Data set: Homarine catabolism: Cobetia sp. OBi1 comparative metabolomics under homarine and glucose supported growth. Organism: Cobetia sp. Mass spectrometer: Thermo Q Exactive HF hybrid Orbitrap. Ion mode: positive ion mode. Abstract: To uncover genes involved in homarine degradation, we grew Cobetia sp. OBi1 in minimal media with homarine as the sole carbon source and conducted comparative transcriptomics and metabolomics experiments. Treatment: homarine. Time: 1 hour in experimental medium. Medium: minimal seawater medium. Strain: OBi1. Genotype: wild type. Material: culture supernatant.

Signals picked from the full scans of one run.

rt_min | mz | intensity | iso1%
7.76 | 139.050 | 1.2e6 | 7
7.76 | 190.108 | 5.8e5 | -
7.76 | 123.041 | 4.2e5 | -
7.76 | 153.066 | 2.4e5 | -
7.79 | 261.088 | 2.1e6 | -
7.79 | 139.143 | 3.4e5 | -
7.80 | 149.024 | 9.4e5 | -
7.86 | 80.050 | 3.3e5 | -
7.88 | 277.062 | 8.4e5 | -
7.91 | 140.034 | 8.3e5 | 8
7.91 | 72.082 | 3.0e5 | -
7.92 | 86.061 | 2.8e5 | -
7.96 | 111.067 | 2.1e5 | -
8.06 | 297.160 | 6.9e5 | -
8.08 | 100.076 | 2.5e5 | -
8.16 | 127.051 | 4.3e6 | 5
8.17 | 171.113 | 9.8e5 | -
8.17 | 81.045 | 5.3e5 | 7
8.19 | 104.071 | 3.1e6 | -
8.19 | 95.069 | 3.7e5 | -
8.21 | 122.082 | 5.6e5 | -
8.21 | 130.159 | 5.0e5 | -
8.21 | 113.108 | 4.8e5 | -
8.21 | 139.123 | 4.3e5 | -
8.25 | 72.082 | 3.1e5 | -
8.31 | 118.087 | 3.1e5 | 7
8.33 | 95.025 | 2.8e5 | -
8.33 | 113.035 | 2.1e5 | -
8.36 | 80.132 | 6.4e5 | -
8.38 | 155.054 | 9.1e6 | 4
8.38 | 126.137 | 1.9e6 | 7
8.38 | 177.036 | 8.1e5 | 5
8.38 | 200.112 | 2.9e5 | 9
8.39 | 113.108 | 4.7e5 | -
8.39 | 124.087 | 3.7e5 | -
8.42 | 95.069 | 2.9e5 | -
8.44 | 61.040 | 3.7e5 | -
8.58 | 129.103 | 2.4e5 | 7
8.58 | 202.054 | 2.1e5 | 8
8.60 | 145.061 | 4.6e5 | 6
8.61 | 112.040 | 2.6e6 | 5
8.61 | 86.061 | 2.7e5 | -
8.64 | 130.087 | 2.2e5 | -
8.66 | 122.082 | 3.2e6 | 4
8.66 | 100.076 | 2.6e5 | -
8.66 | 360.180 | 2.4e5 | 16
8.69 | 234.078 | 3.2e5 | -
8.69 | 130.087 | 2.3e5 | -
8.71 | 113.108 | 4.3e5 | -
8.72 | 95.069 | 4.4e5 | -
8.75 | 80.050 | 2.5e5 | 8
8.83 | 224.128 | 1.5e6 | 14
8.85 | 86.061 | 2.5e5 | -
8.88 | 118.087 | 2.3e5 | -
8.91 | 60.045 | 2.2e5 | -
8.95 | 100.076 | 2.4e5 | -
8.96 | 121.102 | 2.4e5 | -
9.01 | 80.050 | 2.4e5 | -
9.01 | 100.076 | 2.4e5 | -
9.02 | 116.071 | 6.3e5 | -
9.02 | 121.102 | 3.9e5 | -
9.06 | 77.110 | 4.5e5 | 6
9.06 | 113.108 | 3.6e5 | -
9.07 | 123.115 | 6.6e6 | 5
9.07 | 122.109 | 1.5e6 | -
9.10 | 194.118 | 1.1e6 | 14
9.10 | 191.054 | 4.6e5 | -
9.10 | 152.046 | 2.9e5 | 7
9.10 | 115.087 | 2.3e5 | -
9.12 | 161.092 | 7.5e6 | 7
9.12 | 169.072 | 2.9e6 | 6
9.12 | 144.066 | 2.3e6 | 6
9.12 | 130.050 | 2.7e5 | -
9.16 | 124.040 | 3.3e5 | -
9.18 | 202.108 | 2.4e5 | -
9.29 | 86.061 | 2.9e5 | -
9.29 | 100.076 | 2.4e5 | -
9.29 | 255.101 | 2.1e5 | -
9.30 | 95.069 | 3.8e5 | -
9.41 | 94.046 | 2.1e5 | -
9.42 | 61.040 | 3.2e5 | -
9.46 | 143.082 | 2.1e7 | 7
9.47 | 97.077 | 3.6e5 | -
9.50 | 60.045 | 2.8e5 | -
9.52 | 146.981 | 2.1e5 | -
9.57 | 114.092 | 2.4e5 | -
9.58 | 89.035 | 2.4e5 | -
9.60 | 106.087 | 5.2e6 | 5
9.60 | 88.076 | 1.1e6 | 6
9.60 | 72.082 | 3.9e5 | 4
9.60 | 100.076 | 3.1e5 | -
9.60 | 86.061 | 2.9e5 | -
9.60 | 112.062 | 2.6e5 | -
9.64 | 162.076 | 9.5e6 | 7
9.64 | 98.061 | 1.0e6 | 5
9.64 | 144.066 | 9.5e5 | 7
9.64 | 116.071 | 4.3e5 | 7
9.64 | 219.134 | 2.3e5 | -
9.67 | 80.050 | 2.4e5 | -
9.84 | 94.046 | 2.1e5 | -
